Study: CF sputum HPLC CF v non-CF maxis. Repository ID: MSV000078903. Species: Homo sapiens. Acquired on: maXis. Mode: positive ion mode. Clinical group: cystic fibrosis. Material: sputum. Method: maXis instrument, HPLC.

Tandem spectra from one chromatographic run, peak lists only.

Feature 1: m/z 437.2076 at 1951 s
Mz <- c(169.0452, 215.0903, 240.1843, 299.1939, 303.1221, 304.1264, 333.1070, 352.3695, 380.3897, 381.3922)
rel_int <- c(232, 116, 116, 97, 430, 102, 97, 102, 1000, 426)

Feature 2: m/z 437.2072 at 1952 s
Mz <- c(115.0787, 169.0470, 196.0623, 226.2560, 284.2877, 303.1219, 380.3895, 381.3918, 405.1545, 435.1736)
rel_int <- c(70, 78, 70, 73, 76, 294, 1000, 286, 95, 76)

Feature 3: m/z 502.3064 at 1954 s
Mz <- c(111.1157, 120.9658, 135.1122, 164.0076, 195.0040, 247.2434, 339.2896, 340.2942, 361.2710, 459.2462)
rel_int <- c(111, 716, 89, 499, 135, 87, 1000, 265, 102, 350)

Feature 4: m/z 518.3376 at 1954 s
Mz <- c(104.1061, 105.1099, 146.9820, 158.9608, 184.0735, 258.1084, 313.2736, 314.2772, 459.2467, 460.2494)
rel_int <- c(193, 34, 104, 39, 1000, 25, 82, 41, 361, 61)

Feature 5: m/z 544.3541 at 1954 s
Mz <- c(104.1063, 146.9817, 147.9838, 184.0730, 240.1012, 339.2870, 340.2909, 361.2678, 376.3911, 485.2620)
rel_int <- c(110, 1000, 67, 149, 67, 588, 106, 54, 54, 246)

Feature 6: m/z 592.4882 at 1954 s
Mz <- c(104.1072, 105.1093, 162.0210, 184.0709, 298.3177, 312.2701, 398.2751, 399.2769, 524.2683, 590.4661)
rel_int <- c(1000, 180, 100, 352, 89, 137, 96, 84, 308, 80)

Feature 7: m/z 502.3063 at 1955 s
Mz <- c(120.9662, 146.0002, 164.0069, 195.0030, 339.2886, 340.2941, 341.2941, 361.2696, 459.2470, 460.2533)
rel_int <- c(668, 101, 563, 133, 1000, 222, 65, 113, 186, 67)

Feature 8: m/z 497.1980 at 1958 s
Mz <- c(104.1072, 135.0099, 158.9651, 159.9650, 164.0211, 165.0284, 184.0728, 185.0775, 270.2785, 478.3355)
rel_int <- c(450, 65, 283, 90, 75, 68, 1000, 124, 87, 68)

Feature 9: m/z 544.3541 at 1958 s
Mz <- c(104.1062, 121.1002, 146.9814, 184.0742, 265.2555, 339.2896, 340.2935, 361.2717, 485.2629, 486.2661)
rel_int <- c(47, 46, 1000, 55, 44, 313, 105, 63, 377, 72)

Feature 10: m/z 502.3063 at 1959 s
Mz <- c(120.9660, 121.1015, 164.0075, 195.0014, 265.2509, 339.2889, 340.2919, 361.2698, 459.2479, 460.2507)
rel_int <- c(626, 50, 467, 122, 51, 1000, 245, 130, 260, 105)

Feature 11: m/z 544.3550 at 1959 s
Mz <- c(128.0722, 146.9818, 147.9856, 184.0700, 339.2885, 340.2894, 341.2957, 361.2684, 485.2624, 486.2661)
rel_int <- c(58, 1000, 79, 62, 509, 123, 49, 85, 417, 71)

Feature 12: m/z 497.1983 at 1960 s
Mz <- c(104.1074, 124.9979, 158.9624, 184.0729, 185.0754, 191.1468, 226.9580, 227.0612, 264.1202, 339.2896)
rel_int <- c(205, 101, 132, 1000, 114, 85, 101, 76, 76, 76)

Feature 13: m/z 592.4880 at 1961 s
Mz <- c(104.1072, 167.9799, 184.0737, 312.2775, 313.2730, 358.2778, 415.3007, 416.2913, 524.2722, 525.2749)
rel_int <- c(1000, 175, 349, 89, 83, 102, 111, 125, 510, 144)

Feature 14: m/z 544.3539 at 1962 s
Mz <- c(146.9816, 164.9906, 184.0720, 339.2895, 340.2921, 341.2911, 345.1776, 362.2693, 485.2630, 486.2651)
rel_int <- c(1000, 43, 55, 494, 160, 41, 42, 41, 375, 59)

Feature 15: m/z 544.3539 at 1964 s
Mz <- c(104.1082, 146.9818, 147.9844, 158.9607, 265.2510, 339.2880, 340.2945, 361.2697, 485.2620, 486.2643)
rel_int <- c(67, 1000, 56, 48, 69, 419, 98, 99, 465, 176)

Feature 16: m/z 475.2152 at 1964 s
Mz <- c(107.0827, 125.0035, 128.0709, 151.1141, 155.0200, 214.0942, 292.0739, 293.0793, 294.0680, 457.2026)
rel_int <- c(92, 96, 1000, 96, 100, 124, 356, 120, 100, 124)

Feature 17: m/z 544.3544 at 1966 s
Mz <- c(109.1022, 146.9818, 147.9853, 164.9905, 184.0742, 339.2883, 340.2927, 361.2639, 485.2636, 486.2640)
rel_int <- c(33, 1000, 38, 47, 49, 546, 224, 48, 474, 143)

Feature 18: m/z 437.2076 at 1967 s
Mz <- c(118.9829, 184.0732, 226.2500, 232.1735, 241.2132, 259.0910, 266.2764, 303.1205, 304.1182, 380.3905)
rel_int <- c(126, 182, 172, 131, 147, 197, 247, 813, 258, 1000)

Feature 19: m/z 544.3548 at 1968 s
Mz <- c(104.1065, 146.9812, 149.1356, 164.9905, 339.2894, 340.2913, 361.2713, 485.2634, 486.2638, 487.2719)
rel_int <- c(36, 1000, 27, 63, 359, 137, 40, 302, 100, 29)

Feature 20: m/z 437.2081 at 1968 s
Mz <- c(97.0902, 107.0889, 115.0784, 259.0901, 303.1198, 304.1201, 315.0313, 380.3893, 381.3907, 415.1132)
rel_int <- c(149, 149, 149, 149, 1000, 526, 143, 909, 240, 143)

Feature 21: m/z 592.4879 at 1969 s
Mz <- c(104.1073, 105.1107, 175.1472, 184.0727, 186.0047, 313.2679, 463.2104, 524.2744, 525.2715, 534.3878)
rel_int <- c(1000, 77, 54, 237, 61, 59, 61, 314, 94, 56)

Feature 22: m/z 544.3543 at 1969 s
Mz <- c(146.9816, 147.9852, 164.9953, 265.2530, 339.2885, 340.2931, 341.3001, 361.2704, 485.2631, 486.2686)
rel_int <- c(1000, 44, 26, 27, 539, 125, 31, 42, 362, 131)

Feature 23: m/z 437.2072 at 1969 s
Mz <- c(153.0166, 169.0457, 198.9990, 226.2561, 231.0950, 259.0935, 303.1205, 304.1250, 380.3856, 381.3954)
rel_int <- c(118, 132, 118, 154, 109, 332, 1000, 191, 500, 150)

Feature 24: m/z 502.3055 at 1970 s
Mz <- c(120.9664, 145.9977, 164.0090, 195.0029, 339.2887, 340.2919, 361.2696, 437.1962, 459.2488, 460.2453)
rel_int <- c(529, 81, 380, 149, 1000, 270, 103, 136, 286, 120)

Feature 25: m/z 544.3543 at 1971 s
Mz <- c(121.0999, 146.9820, 164.9928, 184.0715, 339.2887, 340.2940, 361.2707, 485.2643, 486.2679, 487.2618)
rel_int <- c(29, 1000, 64, 35, 491, 122, 34, 409, 90, 34)

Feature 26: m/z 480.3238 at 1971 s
Mz <- c(95.0855, 97.1022, 121.1020, 123.1152, 135.1158, 247.2418, 265.2556, 308.2904, 339.2889, 340.2934)
rel_int <- c(44, 44, 81, 67, 81, 86, 69, 107, 1000, 273)

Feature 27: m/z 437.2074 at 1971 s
Mz <- c(98.9839, 102.0896, 244.2656, 259.0974, 303.1190, 304.1205, 365.2372, 377.2728, 380.3852, 381.3966)
rel_int <- c(75, 75, 75, 78, 1000, 194, 75, 75, 364, 139)

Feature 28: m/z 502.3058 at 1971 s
Mz <- c(109.0980, 120.9654, 145.9982, 164.0095, 339.2887, 340.2938, 361.2712, 437.1986, 459.2462, 460.2469)
rel_int <- c(80, 511, 148, 419, 1000, 285, 140, 140, 462, 154)

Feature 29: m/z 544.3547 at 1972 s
Mz <- c(135.1152, 146.9818, 147.9860, 164.9925, 339.2881, 340.2933, 341.2943, 361.2708, 485.2626, 486.2645)
rel_int <- c(38, 1000, 33, 35, 562, 112, 33, 52, 456, 82)

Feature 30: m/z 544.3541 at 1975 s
Mz <- c(104.1066, 146.9815, 163.1446, 226.9503, 265.2456, 339.2894, 340.2910, 341.2971, 485.2649, 486.2679)
rel_int <- c(206, 1000, 69, 46, 96, 662, 152, 48, 432, 125)

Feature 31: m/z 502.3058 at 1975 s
Mz <- c(120.9651, 145.9980, 164.0069, 195.0018, 339.2878, 340.2920, 437.1928, 441.2455, 459.2502, 460.2526)
rel_int <- c(488, 151, 262, 168, 871, 237, 301, 244, 1000, 194)

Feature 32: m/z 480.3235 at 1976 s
Mz <- c(95.0851, 104.1074, 121.0994, 135.1148, 149.1315, 265.2528, 266.2578, 308.2935, 339.2880, 340.2935)
rel_int <- c(94, 108, 83, 90, 78, 86, 83, 76, 1000, 392)

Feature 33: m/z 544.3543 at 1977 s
Mz <- c(104.1056, 121.1002, 146.9810, 338.8026, 339.2883, 340.2922, 361.2660, 376.3831, 485.2623, 486.2630)
rel_int <- c(124, 64, 1000, 56, 450, 142, 131, 50, 438, 154)

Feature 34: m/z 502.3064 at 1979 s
Mz <- c(120.9649, 121.1023, 164.0072, 195.0018, 339.2869, 340.2936, 361.2681, 441.2345, 459.2464, 460.2524)
rel_int <- c(272, 185, 293, 415, 610, 188, 199, 331, 1000, 282)

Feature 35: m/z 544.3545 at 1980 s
Mz <- c(104.1073, 105.1086, 124.9991, 146.9806, 292.2129, 339.2875, 340.3001, 485.2613, 486.2654, 487.2803)
rel_int <- c(402, 70, 70, 592, 64, 265, 87, 1000, 218, 129)

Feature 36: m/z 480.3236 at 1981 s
Mz <- c(95.0845, 104.1069, 109.1014, 173.0186, 184.0715, 247.2410, 265.2505, 308.2948, 339.2888, 340.2909)
rel_int <- c(72, 354, 65, 77, 89, 77, 75, 136, 1000, 283)

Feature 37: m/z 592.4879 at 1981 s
Mz <- c(61.9478, 104.1072, 105.1108, 125.0064, 184.0713, 226.9458, 311.2386, 463.2325, 524.2703, 525.2745)
rel_int <- c(49, 1000, 49, 110, 193, 57, 53, 64, 78, 91)

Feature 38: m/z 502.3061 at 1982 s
Mz <- c(104.1075, 120.9673, 164.0114, 195.0027, 339.2908, 340.2928, 441.2398, 445.2655, 459.2487, 460.2539)
rel_int <- c(145, 277, 170, 249, 701, 140, 257, 274, 1000, 419)

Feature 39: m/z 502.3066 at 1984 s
Mz <- c(120.9657, 146.9799, 158.9633, 195.0012, 339.2880, 441.2368, 445.2690, 446.2685, 459.2473, 460.2510)
rel_int <- c(234, 98, 111, 326, 617, 223, 394, 107, 1000, 308)

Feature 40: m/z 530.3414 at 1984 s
Mz <- c(95.0875, 109.1023, 121.0987, 133.0998, 176.9913, 195.0041, 216.0661, 265.2683, 389.3033, 390.3117)
rel_int <- c(155, 149, 112, 152, 149, 198, 134, 119, 1000, 316)

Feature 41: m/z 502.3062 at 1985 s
Mz <- c(120.9662, 164.0086, 195.0024, 339.2895, 340.2881, 361.2708, 441.2403, 445.2703, 459.2471, 460.2483)
rel_int <- c(219, 119, 210, 465, 116, 101, 109, 306, 1000, 268)

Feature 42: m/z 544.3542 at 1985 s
Mz <- c(104.0514, 104.1063, 105.1102, 146.9826, 226.9592, 337.2015, 339.2862, 485.2631, 486.2706, 487.2726)
rel_int <- c(58, 627, 76, 241, 64, 66, 181, 1000, 231, 90)

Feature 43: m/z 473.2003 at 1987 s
Mz <- c(56.0327, 110.0783, 128.0714, 129.0706, 211.0746, 223.0587, 245.0368, 290.0555, 344.3202, 408.1914)
rel_int <- c(72, 59, 1000, 94, 89, 119, 67, 151, 62, 67)

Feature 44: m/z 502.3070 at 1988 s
Mz <- c(104.1068, 120.9655, 195.0022, 339.2887, 340.2927, 441.2386, 445.2691, 446.2693, 459.2468, 460.2477)
rel_int <- c(155, 160, 251, 664, 206, 290, 434, 179, 1000, 195)

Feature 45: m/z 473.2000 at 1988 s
Mz <- c(111.0839, 128.0702, 129.0764, 135.1185, 154.9458, 184.1263, 211.0739, 290.0597, 291.0591, 335.2696)
rel_int <- c(49, 1000, 95, 48, 49, 59, 190, 220, 73, 46)

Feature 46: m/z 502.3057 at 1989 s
Mz <- c(104.1066, 120.9663, 145.9976, 195.0023, 339.2905, 441.2367, 445.2684, 446.2669, 459.2482, 460.2519)
rel_int <- c(257, 196, 131, 167, 584, 202, 474, 132, 1000, 246)

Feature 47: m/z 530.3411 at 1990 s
Mz <- c(91.0532, 105.0728, 107.0863, 117.0723, 119.0834, 121.1014, 135.1183, 195.0022, 389.3031, 390.3081)
rel_int <- c(75, 69, 57, 93, 89, 130, 80, 77, 1000, 299)

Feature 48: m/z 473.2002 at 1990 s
Mz <- c(128.0703, 129.0724, 130.0796, 194.0714, 206.9893, 211.0736, 290.0587, 291.0590, 292.0699, 328.3201)
rel_int <- c(1000, 64, 31, 33, 33, 104, 132, 50, 74, 31)

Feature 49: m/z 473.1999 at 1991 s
Mz <- c(79.0232, 128.0707, 128.0966, 129.0756, 130.0844, 161.0883, 184.1311, 185.1366, 211.0730, 290.0585)
rel_int <- c(27, 1000, 29, 104, 24, 26, 26, 23, 126, 218)

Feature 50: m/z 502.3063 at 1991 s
Mz <- c(104.1070, 120.9643, 195.0022, 339.2896, 340.2920, 441.2333, 445.2659, 446.2730, 459.2488, 460.2480)
rel_int <- c(182, 115, 153, 448, 114, 121, 473, 106, 1000, 209)

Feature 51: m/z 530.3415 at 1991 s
Mz <- c(105.0694, 121.1016, 133.1003, 135.1139, 149.0948, 176.9913, 315.2607, 339.2919, 389.3047, 390.3077)
rel_int <- c(131, 106, 73, 97, 73, 151, 76, 123, 1000, 414)

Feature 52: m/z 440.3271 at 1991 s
Mz <- c(155.0093, 226.2520, 241.2144, 266.2834, 267.2874, 284.2934, 364.2498, 380.3892, 381.3957, 438.2990)
rel_int <- c(189, 235, 187, 1000, 189, 270, 134, 99, 90, 104)

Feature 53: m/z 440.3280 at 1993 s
Mz <- c(98.9833, 142.0255, 155.0099, 226.2497, 241.2166, 244.2637, 266.2838, 267.2865, 284.2957, 380.3871)
rel_int <- c(193, 128, 219, 111, 135, 128, 1000, 252, 250, 137)

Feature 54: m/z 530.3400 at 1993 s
Mz <- c(95.0833, 97.0647, 107.0855, 121.1028, 133.1014, 145.1047, 161.1348, 176.9908, 389.3044, 390.3077)
rel_int <- c(78, 66, 83, 105, 246, 69, 103, 96, 1000, 283)

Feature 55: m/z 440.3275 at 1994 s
Mz <- c(98.9831, 109.1000, 155.0096, 226.2570, 266.2846, 267.2878, 284.2916, 285.2990, 364.2652, 380.3899)
rel_int <- c(188, 91, 201, 111, 1000, 394, 221, 95, 159, 274)

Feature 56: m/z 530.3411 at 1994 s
Mz <- c(107.0864, 145.1049, 191.1785, 195.0024, 203.1458, 339.2893, 340.2943, 358.3123, 389.3054, 390.3069)
rel_int <- c(160, 130, 118, 394, 116, 121, 102, 127, 1000, 347)

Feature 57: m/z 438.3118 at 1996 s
Mz <- c(97.1019, 98.9822, 142.0261, 155.0112, 266.2836, 267.2876, 284.2936, 285.2994, 364.2650, 380.3928)
rel_int <- c(52, 60, 66, 83, 1000, 298, 289, 72, 72, 129)

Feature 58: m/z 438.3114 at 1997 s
Mz <- c(98.9830, 124.9985, 155.0094, 241.2185, 266.2839, 267.2871, 284.2933, 285.2946, 364.2592, 380.3839)
rel_int <- c(78, 53, 159, 65, 1000, 350, 253, 66, 138, 97)

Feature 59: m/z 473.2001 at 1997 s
Mz <- c(106.9469, 119.0848, 128.0702, 129.0746, 164.0007, 171.0162, 183.1375, 186.9208, 211.0734, 290.0591)
rel_int <- c(90, 80, 1000, 128, 83, 76, 87, 76, 101, 267)

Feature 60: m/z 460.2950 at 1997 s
Mz <- c(120.9656, 145.9973, 176.9927, 195.0008, 337.2702, 339.2856, 399.2238, 417.2366, 419.2501, 420.2531)
rel_int <- c(174, 356, 1000, 157, 246, 203, 161, 894, 860, 169)

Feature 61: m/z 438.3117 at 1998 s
Mz <- c(98.9833, 155.0100, 266.2837, 267.2866, 268.2904, 282.2631, 284.2946, 285.2958, 364.2580, 380.3886)
rel_int <- c(26, 80, 1000, 234, 54, 25, 171, 73, 55, 36)

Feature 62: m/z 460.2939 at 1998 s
Mz <- c(120.9662, 145.9971, 176.9923, 195.0050, 337.2657, 399.2280, 401.2336, 417.2380, 418.2404, 419.2489)
rel_int <- c(253, 234, 844, 253, 249, 206, 163, 1000, 206, 381)

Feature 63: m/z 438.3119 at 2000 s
Mz <- c(98.9829, 146.9843, 155.0104, 266.2838, 267.2871, 268.2842, 284.2947, 285.2950, 364.2598, 380.3886)
rel_int <- c(50, 36, 82, 1000, 363, 34, 216, 55, 72, 67)

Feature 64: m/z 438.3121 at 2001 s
Mz <- c(98.9841, 142.0264, 155.0093, 226.2510, 266.2844, 267.2873, 284.2938, 285.2982, 364.2611, 380.3871)
rel_int <- c(33, 42, 40, 33, 1000, 141, 207, 48, 54, 42)

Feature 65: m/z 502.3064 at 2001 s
Mz <- c(104.1074, 120.9661, 195.0021, 339.2889, 340.2919, 441.2374, 445.2688, 446.2737, 459.2473, 460.2502)
rel_int <- c(175, 156, 167, 446, 141, 154, 474, 106, 1000, 202)

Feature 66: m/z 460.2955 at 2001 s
Mz <- c(120.9661, 145.9973, 158.9840, 176.9923, 195.0035, 337.2758, 399.2289, 417.2367, 418.2397, 419.2532)
rel_int <- c(250, 191, 148, 914, 348, 203, 133, 1000, 191, 254)

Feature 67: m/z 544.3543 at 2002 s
Mz <- c(104.1069, 105.1098, 146.9817, 176.9925, 339.2885, 340.2959, 441.2372, 485.2635, 486.2672, 487.2707)
rel_int <- c(612, 42, 252, 28, 95, 45, 39, 1000, 346, 60)

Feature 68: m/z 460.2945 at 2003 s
Mz <- c(145.9954, 176.9933, 195.0008, 225.0495, 337.2731, 338.2789, 366.4103, 417.2387, 418.2421, 458.4826)
rel_int <- c(140, 907, 171, 109, 210, 284, 140, 1000, 206, 144)

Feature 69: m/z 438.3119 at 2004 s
Mz <- c(98.0949, 109.1042, 155.0102, 241.2146, 266.2836, 267.2862, 284.2940, 285.2973, 286.3067, 364.2613)
rel_int <- c(30, 25, 83, 30, 1000, 194, 171, 28, 27, 51)

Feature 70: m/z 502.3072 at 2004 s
Mz <- c(104.1066, 120.9660, 195.0021, 339.2890, 441.2366, 443.2509, 445.2675, 446.2719, 459.2492, 460.2541)
rel_int <- c(491, 259, 280, 397, 211, 140, 801, 223, 1000, 337)

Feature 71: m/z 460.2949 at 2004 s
Mz <- c(120.9660, 145.9961, 176.9920, 195.0015, 213.2382, 337.2682, 366.4091, 399.2178, 417.2375, 418.2422)
rel_int <- c(153, 240, 961, 117, 117, 133, 175, 114, 1000, 195)

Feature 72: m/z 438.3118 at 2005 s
Mz <- c(98.9832, 142.0255, 155.0083, 266.2837, 267.2862, 268.2891, 284.2946, 285.2991, 364.2589, 380.3897)
rel_int <- c(39, 25, 85, 1000, 262, 32, 228, 72, 55, 71)

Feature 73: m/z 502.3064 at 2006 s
Mz <- c(104.1071, 120.9652, 145.9991, 195.0016, 339.2885, 441.2348, 443.2531, 445.2673, 459.2485, 460.2500)
rel_int <- c(323, 298, 145, 249, 572, 256, 118, 693, 1000, 196)

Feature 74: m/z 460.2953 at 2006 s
Mz <- c(145.9998, 176.9924, 195.0002, 212.2389, 337.2725, 366.4086, 367.4152, 399.2321, 417.2360, 418.2399)
rel_int <- c(140, 1000, 145, 145, 173, 170, 142, 126, 930, 237)

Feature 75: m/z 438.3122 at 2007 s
Mz <- c(98.9847, 142.0258, 155.0106, 266.2838, 267.2867, 268.2890, 284.2942, 285.2974, 364.2614, 380.3922)
rel_int <- c(30, 28, 74, 1000, 185, 28, 256, 47, 30, 34)

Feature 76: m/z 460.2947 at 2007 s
Mz <- c(120.9651, 145.9959, 176.9923, 177.9928, 195.0044, 212.2358, 366.4034, 417.2354, 418.2420, 458.4718)
rel_int <- c(356, 211, 1000, 116, 214, 220, 231, 875, 231, 190)

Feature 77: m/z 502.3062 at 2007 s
Mz <- c(104.1072, 120.9667, 339.2874, 379.2842, 441.2343, 442.2375, 443.2513, 445.2686, 459.2471, 460.2481)
rel_int <- c(441, 200, 432, 137, 146, 144, 246, 562, 1000, 190)

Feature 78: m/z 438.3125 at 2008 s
Mz <- c(98.9834, 155.0101, 266.2840, 267.2880, 268.2869, 284.2942, 285.2995, 364.2598, 380.3888, 420.2838)
rel_int <- c(32, 133, 1000, 195, 30, 309, 53, 46, 43, 36)

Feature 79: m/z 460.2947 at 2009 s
Mz <- c(120.9649, 145.9976, 176.9922, 195.0032, 337.2725, 367.4073, 399.2283, 417.2364, 418.2418, 458.4688)
rel_int <- c(174, 188, 1000, 254, 149, 82, 112, 908, 135, 101)

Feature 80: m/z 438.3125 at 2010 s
Mz <- c(142.0273, 155.0101, 266.2842, 267.2872, 268.2870, 284.2944, 285.2967, 364.2621, 380.3867, 420.2859)
rel_int <- c(23, 67, 1000, 165, 34, 192, 52, 31, 19, 25)

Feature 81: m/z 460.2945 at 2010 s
Mz <- c(120.9653, 145.9975, 176.9923, 195.0026, 212.2358, 337.2719, 366.4083, 367.4224, 417.2364, 418.2383)
rel_int <- c(197, 134, 1000, 129, 226, 169, 128, 119, 905, 270)

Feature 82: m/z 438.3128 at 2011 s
Mz <- c(98.9833, 142.0254, 155.0111, 266.2840, 267.2868, 268.2902, 284.2943, 285.2988, 364.2603, 380.3902)
rel_int <- c(22, 25, 44, 1000, 224, 29, 156, 31, 54, 23)

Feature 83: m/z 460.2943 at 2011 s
Mz <- c(120.9643, 145.9976, 176.9927, 195.0036, 212.2361, 337.2690, 366.4101, 417.2379, 418.2386, 458.4710)
rel_int <- c(218, 113, 1000, 118, 153, 222, 140, 954, 179, 157)

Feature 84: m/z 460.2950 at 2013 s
Mz <- c(120.9657, 176.9920, 195.0009, 212.2370, 337.2728, 366.4066, 399.2222, 417.2365, 418.2401, 458.4723)
rel_int <- c(201, 1000, 123, 158, 172, 251, 122, 964, 133, 135)

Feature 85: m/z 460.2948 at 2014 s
Mz <- c(120.9675, 145.9976, 176.9925, 195.0020, 212.2373, 366.4084, 399.2260, 417.2390, 418.2389, 458.4718)
rel_int <- c(208, 143, 1000, 181, 237, 177, 166, 833, 207, 144)

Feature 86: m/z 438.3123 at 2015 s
Mz <- c(98.9858, 136.0142, 142.0278, 155.0110, 266.2841, 267.2880, 268.2914, 284.2937, 285.2964, 364.2611)
rel_int <- c(16, 17, 13, 65, 1000, 187, 20, 205, 48, 48)

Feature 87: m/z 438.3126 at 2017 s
Mz <- c(98.0964, 98.9842, 140.9269, 155.0096, 266.2843, 267.2868, 268.2943, 284.2951, 285.2956, 364.2602)
rel_int <- c(17, 19, 16, 74, 1000, 262, 30, 242, 57, 77)

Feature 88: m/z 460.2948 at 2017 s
Mz <- c(120.9654, 145.9986, 176.9924, 195.0035, 337.2680, 366.4109, 367.4055, 417.2364, 418.2402, 458.4713)
rel_int <- c(184, 146, 1000, 125, 190, 117, 83, 891, 156, 99)

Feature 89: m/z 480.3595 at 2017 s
Mz <- c(104.1064, 125.0000, 166.0623, 167.9789, 181.0257, 184.0727, 240.0999, 339.2891, 340.2912, 421.2085)
rel_int <- c(1000, 654, 198, 402, 678, 836, 534, 483, 164, 442)

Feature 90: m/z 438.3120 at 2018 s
Mz <- c(98.9869, 142.0242, 155.0103, 266.2846, 267.2877, 284.2936, 285.2964, 364.2577, 380.3898, 420.3088)
rel_int <- c(22, 16, 85, 1000, 140, 188, 54, 28, 31, 27)

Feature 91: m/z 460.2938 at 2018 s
Mz <- c(120.9675, 145.9942, 164.0072, 176.9928, 195.0006, 337.2663, 399.2216, 417.2348, 418.2466, 419.2428)
rel_int <- c(212, 197, 166, 1000, 170, 166, 205, 946, 243, 120)

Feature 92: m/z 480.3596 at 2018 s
Mz <- c(104.1072, 121.1017, 124.9999, 167.9790, 181.0254, 184.0733, 240.0992, 339.2895, 340.2928, 421.2089)
rel_int <- c(995, 134, 338, 432, 460, 1000, 405, 410, 163, 518)

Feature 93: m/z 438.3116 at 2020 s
Mz <- c(110.1053, 124.0151, 155.0101, 266.2830, 267.2896, 284.2948, 285.2964, 285.3311, 364.2596, 380.3916)
rel_int <- c(52, 57, 111, 1000, 364, 235, 115, 54, 49, 72)

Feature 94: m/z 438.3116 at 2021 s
Mz <- c(109.1063, 123.1213, 144.9822, 155.0065, 266.2842, 267.2881, 284.2945, 364.2564, 380.3874, 435.1766)
rel_int <- c(58, 56, 52, 63, 1000, 63, 164, 76, 146, 54)

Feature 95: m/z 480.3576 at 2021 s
Mz <- c(104.1065, 121.1021, 125.0002, 155.0115, 167.9796, 181.0270, 184.0730, 240.0996, 339.2886, 340.2907)
rel_int <- c(1000, 204, 278, 234, 288, 328, 933, 421, 532, 237)

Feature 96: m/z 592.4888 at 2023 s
Mz <- c(104.0798, 104.1070, 105.1112, 158.9626, 166.0926, 184.0722, 257.1490, 535.2797, 536.2783, 590.4445)
rel_int <- c(92, 1000, 129, 153, 92, 402, 92, 265, 116, 112)

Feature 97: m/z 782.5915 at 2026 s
Mz <- c(124.9968, 146.9810, 184.0729, 185.0759, 361.2743, 362.2749, 389.3036, 390.3001, 723.4989, 724.5201)
rel_int <- c(65, 223, 1000, 79, 61, 61, 63, 58, 117, 54)

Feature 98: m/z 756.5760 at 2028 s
Mz <- c(146.9821, 184.0736, 185.0729, 216.9223, 264.2688, 339.2909, 361.2707, 573.4831, 613.5549, 697.4714)
rel_int <- c(156, 1000, 38, 42, 59, 45, 42, 66, 38, 70)

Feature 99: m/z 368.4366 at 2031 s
Mz <- c(106.0791, 114.0538, 124.9970, 142.9380, 143.0901, 184.0697, 201.9407, 266.1825, 304.1700, 329.2107)
rel_int <- c(760, 1000, 920, 760, 800, 840, 760, 960, 840, 840)

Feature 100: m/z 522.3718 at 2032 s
Mz <- c(104.1064, 124.9964, 184.0734, 185.0753, 208.0032, 209.2035, 226.9474, 337.2383, 407.2200, 504.3482)
rel_int <- c(421, 64, 1000, 125, 59, 61, 76, 61, 56, 76)
